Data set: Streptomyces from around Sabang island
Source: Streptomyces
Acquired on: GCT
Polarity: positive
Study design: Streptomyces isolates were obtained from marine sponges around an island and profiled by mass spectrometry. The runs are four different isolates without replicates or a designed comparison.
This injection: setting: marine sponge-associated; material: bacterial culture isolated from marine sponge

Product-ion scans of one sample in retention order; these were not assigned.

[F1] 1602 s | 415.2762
415.280|1000,397.276|39,
335.165|37,413.297|33,
353.180|19,382.226|18,
398.268|17,369.189|15,
309.166|14,354.177|13,
336.151|12,317.241|10,
336.208|10,399.268|10

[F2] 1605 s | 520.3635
174.130|1000,132.080|775,
347.250|372,118.063|277,
175.133|127,120.044|106,
144.081|100,159.102|91,
443.281|88,145.093|84,
348.250|82,117.057|74,
106.064|69,518.359|68

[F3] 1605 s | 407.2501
120.042|1000,389.245|481,
373.270|162,355.263|161,
309.255|149,390.245|132,
357.277|124,121.045|103,
405.278|84,337.253|62,
92.044|60,331.227|53,
391.282|49,356.263|43

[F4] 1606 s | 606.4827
606.487|1000,396.324|81,
98.092|59,397.330|27,
125.116|19,124.106|12,
604.390|12,452.346|11,
126.116|10,413.262|10,
105.070|10,133.100|8,
110.096|8,410.256|8

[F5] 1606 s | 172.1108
132.080|1000,130.063|952,
118.058|679,143.070|452,
131.066|411,91.054|399,
117.053|327,96.042|303,
129.073|280,126.051|262,
157.100|238,111.080|226,
115.053|220,127.103|220

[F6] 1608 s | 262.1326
116.052|1000,117.054|111,
172.121|108,118.054|63,
132.077|49,130.065|42,
144.082|41,174.130|40

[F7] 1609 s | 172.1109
96.040|1000,91.050|563,
117.054|462,115.040|374,
116.062|335,123.116|297,
158.110|228,94.063|222,
100.071|184,98.022|171,
145.114|171,144.076|158,
132.071|152,95.985|70

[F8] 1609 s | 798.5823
413.267|1000,391.285|933,
392.282|476,605.398|453,
605.900|353,408.309|322,
355.263|308,309.257|281,
373.273|219,409.311|166,
356.267|144,606.402|142,
310.261|120,374.278|100

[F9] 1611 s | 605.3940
605.402|1000,447.241|815,
410.261|655,411.224|419,
429.226|313,396.325|260,
410.764|236,355.262|210,
448.242|190,373.280|188,
98.094|159,603.377|134,
391.287|114,309.251|111

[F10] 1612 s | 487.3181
487.324|1000,472.342|146,
100.072|44,413.267|34,
454.333|29,337.252|14,
485.306|10,355.269|9,
410.256|8,401.256|8,
445.272|8,101.056|7,
411.217|7,96.041|7

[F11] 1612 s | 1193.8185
413.267|1000,803.540|582,
804.545|305,414.268|266,
805.547|98,415.273|43

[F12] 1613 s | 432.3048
414.300|1000,339.269|519,
415.300|382,120.043|304,
430.272|197,321.255|183,
119.082|130,340.273|111,
316.190|103,105.066|97,
401.234|93,413.296|90,
107.083|90,353.199|84

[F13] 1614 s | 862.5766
473.306|1000,472.304|806,
474.310|256,413.266|127,
414.268|88,475.302|46

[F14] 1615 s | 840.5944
432.309|1000,414.298|968,
450.318|793,451.322|676,
433.315|665,415.302|617,
339.272|279,512.340|209,
321.254|174,416.301|164,
472.305|146,434.318|121,
513.337|112,340.271|103

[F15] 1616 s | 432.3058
414.301|1000,339.267|364,
415.301|254,120.042|163,
321.259|117,133.099|116,
340.268|105,430.277|99,
107.086|94,105.069|77,
416.296|72,119.085|65,
121.100|62,322.256|53

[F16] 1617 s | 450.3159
414.300|1000,415.302|283,
339.268|167,107.084|72,
105.068|70,321.256|68,
119.083|64,432.307|54,
133.100|49,416.305|46

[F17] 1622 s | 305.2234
287.214|1000,305.224|274,
288.217|201

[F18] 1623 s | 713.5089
305.225|1000,287.214|616,
306.228|254,288.217|135,
307.231|40

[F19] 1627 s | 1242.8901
834.610|1000,373.275|787,
431.278|754,839.565|689,
835.613|549,426.322|498,
355.264|375,817.583|310,
374.278|228,836.606|175,
840.567|172,818.584|166,
427.325|151,356.267|107

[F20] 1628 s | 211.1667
95.081|1000,109.099|966,
123.109|152,110.103|109,
91.048|92,96.085|83,
107.085|75,93.065|71,
99.040|70,105.068|57,
113.058|42,119.082|41

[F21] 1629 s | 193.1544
95.077|1000,109.088|648,
121.065|531,119.079|460,
91.050|444,107.079|376,
133.109|259,111.081|250,
123.103|241,149.125|238,
105.078|222,93.067|194,
94.064|179,97.092|164

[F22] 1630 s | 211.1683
95.080|1000,109.099|856,
123.106|137,93.065|117,
91.049|113,96.083|89,
105.068|89,99.041|83,
110.101|74,119.083|62,
107.084|54,97.062|49

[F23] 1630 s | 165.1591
105.068|1000,103.044|281,
106.063|189,95.083|182,
109.102|150,107.080|111,
137.029|102,134.103|96,
118.062|86,96.081|84,
123.124|76

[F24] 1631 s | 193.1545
111.078|1000,109.100|947,
95.082|894,119.073|656,
91.049|513,93.064|513,
105.070|502,137.102|444,
107.085|386,121.079|349,
133.104|275,97.096|265,
118.064|265,153.104|254

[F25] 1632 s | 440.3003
233.156|1000,421.225|871,
403.213|811,109.100|496,
344.236|397,438.277|369,
274.176|358,393.196|343,
353.233|335,407.205|333,
95.084|309,344.722|294,
425.224|250,411.206|248

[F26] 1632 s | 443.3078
233.160|1000,234.159|309,
251.164|149,441.257|115,
274.174|104,235.161|66,
174.129|54,252.168|49,
407.221|47,105.067|43,
411.205|41

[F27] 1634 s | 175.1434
107.083|1000,119.080|903,
132.085|903,105.065|825,
115.048|767,143.070|543,
118.091|524,145.090|495,
96.047|466,130.074|466,
133.095|427,93.068|388,
158.098|388,89.035|301

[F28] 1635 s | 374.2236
355.264|1000,356.266|311,
105.069|154,119.084|116,
107.085|78,337.253|70,
145.101|66,131.084|60,
357.271|51,133.101|50,
319.242|42

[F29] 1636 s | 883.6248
476.343|1000,475.341|730,
477.345|373,478.348|86,
431.281|63,432.270|54,
479.243|46

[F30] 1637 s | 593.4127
575.406|1000,557.397|542,
576.408|429,593.413|201,
102.088|188,558.400|182,
475.388|178,457.381|158,
539.386|102,577.411|72,
476.393|51,493.400|43

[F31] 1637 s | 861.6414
382.317|1000,454.321|760,
381.314|752,400.328|716,
399.325|664,418.339|600,
417.337|556,355.260|490,
363.300|448,364.310|367,
356.271|300,455.329|299,
109.097|231,374.278|212

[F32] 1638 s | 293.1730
277.220|1000,105.069|822,
275.215|668,291.202|498,
107.085|494,267.127|444,
91.051|419,131.084|386,
133.094|336,285.135|336,
130.069|324,109.089|278,
155.034|245,156.133|241

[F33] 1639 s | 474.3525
472.304|1000,100.072|109,
456.344|104,457.349|49

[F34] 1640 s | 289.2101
289.208|1000,109.096|128,
114.085|90,95.075|89,
128.057|80,91.050|65,
107.084|61,111.113|53,
110.138|43,250.716|43,
121.110|42,123.118|40,
139.072|39,108.066|37

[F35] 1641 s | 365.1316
335.219|1000,289.186|721,
290.209|302,363.279|266,
106.065|169,336.225|100,
333.202|85,105.067|78,
109.098|71,321.148|50,
118.065|44,345.232|43,
95.084|42

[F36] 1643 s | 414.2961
414.300|1000,339.269|342,
321.257|222,340.268|197,
105.069|174,119.086|134,
107.081|124,297.272|83,
91.051|81,129.070|78,
93.070|76,133.092|71,
117.075|70,306.218|67

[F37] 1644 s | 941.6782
493.373|1000,457.351|761,
475.362|719,492.367|664,
474.357|536,494.295|518,
456.348|509,100.072|353,
476.365|339,458.354|291,
415.301|248,451.325|220,
495.314|217,414.298|212

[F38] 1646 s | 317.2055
317.207|1000,277.220|173,
262.108|61,315.185|36,
278.229|29,256.250|28,
105.069|28,131.157|24,
180.974|23,107.079|22,
146.054|21,130.153|19,
301.237|19,283.242|18

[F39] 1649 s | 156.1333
130.062|1000,102.037|344,
114.341|336,97.059|185,
84.408|59,81.638|50

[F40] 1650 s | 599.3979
599.403|1000,499.386|238,
500.392|73,347.243|15,
501.395|15

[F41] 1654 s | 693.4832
493.400|1000,347.248|613,
693.487|603,414.298|400,
494.404|386,100.071|217,
174.130|170,348.249|141,
415.298|123,457.378|117,
154.087|103,475.389|92,
301.140|68,495.408|66

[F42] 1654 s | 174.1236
96.040|1000,106.060|1000,
105.066|855,127.061|804,
91.050|691,157.090|567,
116.056|546,145.071|546,
128.062|536,119.089|526,
131.057|505,102.037|454,
104.057|454,147.065|443

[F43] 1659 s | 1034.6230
1034.627|1000,934.610|96,
557.394|83,529.218|55,
935.613|52,558.395|32,
500.336|26,936.615|18,
530.222|17,501.332|10,
559.394|7,1006.633|6,
571.266|5

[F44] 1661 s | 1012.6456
1012.646|1000,265.083|334,
557.390|324,507.234|271,
535.409|237,342.202|181,
558.385|151,374.243|126,
455.281|120,298.213|112,
499.387|112,445.281|104,
536.408|98,489.273|91

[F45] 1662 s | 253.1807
130.159|1000,125.058|165,
95.082|90,121.094|61,
122.101|58,110.059|46,
96.085|42,156.134|40

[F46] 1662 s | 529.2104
301.141|1000,287.062|648,
366.189|645,527.368|498,
367.193|126,302.144|122,
265.142|90,288.064|88,
329.166|76,243.072|66,
526.316|51,347.180|51,
476.293|46,501.222|41

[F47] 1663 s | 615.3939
615.399|1000,515.384|324,
516.385|115,335.126|38,
301.140|30,337.218|27,
517.391|24,335.210|21,
339.231|15,482.356|14,
613.375|13

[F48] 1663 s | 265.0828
98.978|1000,124.072|865,
105.068|503,263.155|432,
98.048|427,136.039|416,
107.064|373,119.085|373,
117.059|281,126.036|281,
160.958|281,101.004|254,
135.109|254,137.037|254

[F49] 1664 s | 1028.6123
1028.617|1000,536.337|84,
514.345|60,934.611|56,
537.333|51,557.390|48,
535.409|21,558.397|15,
515.349|14,935.622|14,
493.357|13,517.393|13,
538.340|12,492.376|12

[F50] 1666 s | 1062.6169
1062.622|1000,514.351|58,
1060.615|46,557.391|37,
515.351|19,934.607|16,
492.370|16,558.392|14,
571.365|13,573.347|11,
456.346|8,530.321|7,
935.611|6,572.364|6

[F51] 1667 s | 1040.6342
1040.637|1000,514.350|329,
536.329|233,552.306|213,
492.368|196,370.197|166,
515.355|144,483.279|143,
456.342|119,445.283|109,
537.322|94,554.318|90,
550.305|83,517.267|79

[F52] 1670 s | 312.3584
312.362|1000,101.000|143,
277.211|7

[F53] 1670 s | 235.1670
130.060|1000,96.041|554,
105.065|527,119.076|399,
115.056|372,91.049|304,
107.079|304,143.063|297,
220.989|277,103.050|257,
130.899|128,141.067|108,
123.957|88,103.128|81

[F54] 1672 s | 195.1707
95.080|1000,107.080|664,
121.093|631,97.094|491,
91.050|439,105.070|421,
133.088|341,84.951|336,
135.116|248,98.060|238,
121.018|234,106.066|220,
103.043|215,111.100|210

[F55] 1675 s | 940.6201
541.395|1000,270.181|626,
492.369|577,542.400|500,
456.345|431,298.213|375,
374.244|284,411.284|266,
112.078|253,446.285|241,
514.347|239,299.210|205,
332.198|203,384.289|198

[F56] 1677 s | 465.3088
120.043|1000,428.318|387,
465.307|232,155.154|167,
256.132|158,429.317|133,
339.266|111,121.045|87,
463.317|69,119.061|54,
321.254|52,257.138|51,
340.264|41

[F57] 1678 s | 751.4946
751.492|1000,534.402|538,
535.407|309,749.473|181,
158.061|104,516.390|99,
522.797|88,475.341|85,
146.057|83,486.316|78,
485.228|77,489.790|75,
679.455|68,517.405|67

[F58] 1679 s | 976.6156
976.619|1000,949.632|42,
514.352|24,515.354|19,
950.611|15,522.800|15,
948.614|13,541.396|12,
836.542|10,523.295|10,
972.094|9,571.411|8,
589.252|7,543.230|7

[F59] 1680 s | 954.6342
284.195|1000,126.091|962,
954.643|854,298.209|637,
397.281|596,431.262|500,
398.283|477,375.251|450,
446.282|450,285.199|444,
299.209|435,445.276|414,
261.159|404,469.318|365

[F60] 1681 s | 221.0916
113.026|1000,112.022|233,
144.048|230,92.051|103,
120.035|82,134.980|76,
121.100|63,99.027|62,
147.123|62,131.076|61,
142.948|61,126.043|58,
130.059|57,107.083|54

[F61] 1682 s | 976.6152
976.620|1000,949.624|45,
557.392|28,950.630|21,
948.620|21,496.794|8,
265.079|7,558.400|6,
836.551|6,971.543|6,
514.353|5

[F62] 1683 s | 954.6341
126.089|1000,954.636|637,
298.214|601,284.199|565,
374.245|493,431.263|453,
398.286|444,557.390|436,
469.316|412,397.278|363,
445.280|359,446.284|357,
375.249|329,432.269|292

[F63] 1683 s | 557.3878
557.393|1000,136.039|129,
265.082|82,266.084|15,
154.050|13,164.036|12,
137.042|11,108.041|9,
126.051|8,146.026|6

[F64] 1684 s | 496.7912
496.795|1000,383.331|295,
136.038|165,365.320|152,
384.328|120,137.042|58,
366.319|46,105.067|35,
414.273|28,95.082|27,
119.081|24,126.050|24,
109.099|23,109.043|22

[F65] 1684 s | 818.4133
818.422|1000,413.263|99,
573.357|92,461.210|72,
460.196|59,554.404|58,
459.186|54,535.412|44,
389.259|42,462.209|39,
429.266|38,337.190|37,
787.443|35,514.334|34

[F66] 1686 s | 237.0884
130.064|1000,127.096|514,
109.049|495,123.035|495,
105.050|381,136.027|381,
147.115|362,116.106|352,
158.060|343,118.995|333,
122.082|324,104.046|305,
107.082|305,134.065|267

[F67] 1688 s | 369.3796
369.383|1000,324.326|519,
325.327|125,293.206|104

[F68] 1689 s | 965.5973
965.604|1000,934.579|854,
935.578|447,557.390|373,
933.585|242,558.384|177,
936.594|112,577.209|73,
475.337|47,573.359|43,
387.281|39,120.038|38

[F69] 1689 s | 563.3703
563.375|1000,561.401|369,
560.398|347,387.279|217,
388.283|201,372.258|74,
371.248|64,357.231|62,
358.233|54,136.038|42,
389.287|29,373.251|25,
561.804|17,531.352|15

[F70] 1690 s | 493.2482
136.039|1000,108.044|305,
126.052|211,491.302|200,
475.280|150,413.265|114,
135.055|107,154.050|103,
456.344|89,482.286|88,
475.779|76,482.785|68,
137.043|67,237.081|67

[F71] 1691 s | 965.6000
965.602|1000,934.584|855,
935.582|373,933.578|289,
936.573|71,906.588|60,
557.399|59,938.604|48

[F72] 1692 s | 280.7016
280.702|1000,149.023|605,
121.027|423,131.074|181,
130.064|112,117.062|109,
158.099|83,93.028|78,
122.039|76,95.081|69,
150.026|63,129.071|63,
118.063|59,143.080|57

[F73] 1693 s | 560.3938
558.389|1000,560.398|939,
557.393|522,387.279|466,
528.338|183,371.248|145,
388.279|132,385.264|131,
357.234|125,372.253|115,
529.347|84,136.038|65,
355.218|42,542.355|42

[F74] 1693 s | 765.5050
765.509|1000,365.216|129,
565.332|61,423.278|37,
366.216|30,465.233|26,
566.333|26,523.380|23,
323.255|21,623.400|20,
351.213|15,393.212|14,
350.198|13,425.234|13

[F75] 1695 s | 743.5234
361.244|1000,583.407|825,
743.523|632,584.409|304,
102.088|257,383.287|235,
740.486|197,741.483|182,
362.250|160,100.037|90,
284.256|86,401.246|79,
443.242|68,363.248|66

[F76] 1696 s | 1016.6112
1016.614|1000,543.222|84,
621.274|37,557.395|32,
573.318|24,585.280|23,
499.344|22,978.546|22,
586.287|21,555.396|20,
558.389|20,537.287|18,
515.290|17,723.428|17

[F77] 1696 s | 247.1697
164.110|1000,103.049|947,
91.041|863,89.900|621,
112.073|589,111.092|558,
117.049|558,105.069|547,
122.058|537,97.098|526,
123.094|526,88.944|516,
168.965|505,110.082|484

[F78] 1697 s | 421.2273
421.232|1000,321.144|198,
419.296|54,322.148|22,
146.979|8

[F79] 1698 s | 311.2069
311.211|1000,101.000|195,
309.212|25,277.217|19,
107.084|15,102.997|14,
105.068|13,109.096|11,
119.082|10,106.058|9,
121.091|9,260.165|8,
111.016|8

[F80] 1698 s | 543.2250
287.063|1000,380.202|870,
541.342|364,136.042|292,
279.158|262,301.142|237,
331.199|213,335.209|179,
381.201|178,540.283|120,
288.068|110,126.049|109,
382.211|96,509.298|92

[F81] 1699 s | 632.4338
632.439|1000,630.416|232,
629.410|208,421.230|77,
614.429|73,615.432|41,
364.135|38,597.423|32,
429.294|25,430.287|25,
143.071|24,173.072|24,
579.410|23,335.223|21

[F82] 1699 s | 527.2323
271.069|1000,301.144|782,
525.289|691,387.270|404,
130.156|381,388.282|294,
364.141|283,371.243|236,
311.211|206,524.330|203,
227.078|179,352.253|158,
317.219|155,319.210|154

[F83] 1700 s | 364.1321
289.213|1000,96.075|260,
290.213|171,362.272|111,
305.173|106,323.172|83,
105.066|82,139.131|81,
140.144|78,306.162|73,
128.057|72,260.078|52,
97.084|50,284.170|42

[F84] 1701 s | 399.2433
299.159|1000,321.238|911,
98.980|578,322.236|552,
322.989|341,311.293|335,
341.206|309,397.343|300,
323.220|286,397.248|274,
284.202|270,337.100|242,
101.089|230,320.215|227

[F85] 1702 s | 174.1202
144.081|1000,96.041|946,
118.070|725,128.054|403,
117.059|342,130.077|289,
131.066|282,145.083|262,
146.100|255,141.078|242,
129.062|235,127.959|228,
158.140|221,159.103|215

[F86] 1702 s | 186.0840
110.058|1000,145.080|488,
115.049|416,130.058|354,
171.097|354,103.094|268,
107.083|263,100.051|244,
144.083|244,98.090|215,
113.035|206,109.136|196,
155.059|191,126.038|172

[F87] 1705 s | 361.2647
289.213|1000,359.246|158,
327.199|145,303.149|133,
105.065|98,301.145|66,
345.212|58,328.185|53,
305.173|52,313.094|51,
275.117|50,290.206|49,
329.209|47,260.134|43

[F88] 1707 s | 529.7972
529.803|1000,120.078|22,
527.326|16,301.144|15,
520.797|13,498.808|11,
148.114|10,521.292|10,
512.809|10,514.299|7,
134.099|7,133.094|6,
319.182|6,264.125|5

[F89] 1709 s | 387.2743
387.280|1000,357.232|187,
342.207|99,371.248|79,
341.201|68,355.215|51,
358.234|47,356.223|44,
372.250|40,343.214|31,
329.201|26,315.185|25,
199.138|22,314.179|16

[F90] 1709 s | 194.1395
117.055|1000,115.051|877,
130.065|771,131.072|455,
143.071|348,144.076|344,
91.051|330,128.057|322,
158.100|258,119.074|251,
89.035|245,116.053|231,
118.060|211,169.097|191

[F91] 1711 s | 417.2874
417.285|1000,355.217|168,
385.264|136,387.237|133,
415.296|96,340.193|76,
341.273|76,356.223|68,
339.193|63,371.232|54,
323.276|54,369.233|52,
105.070|44,386.269|40
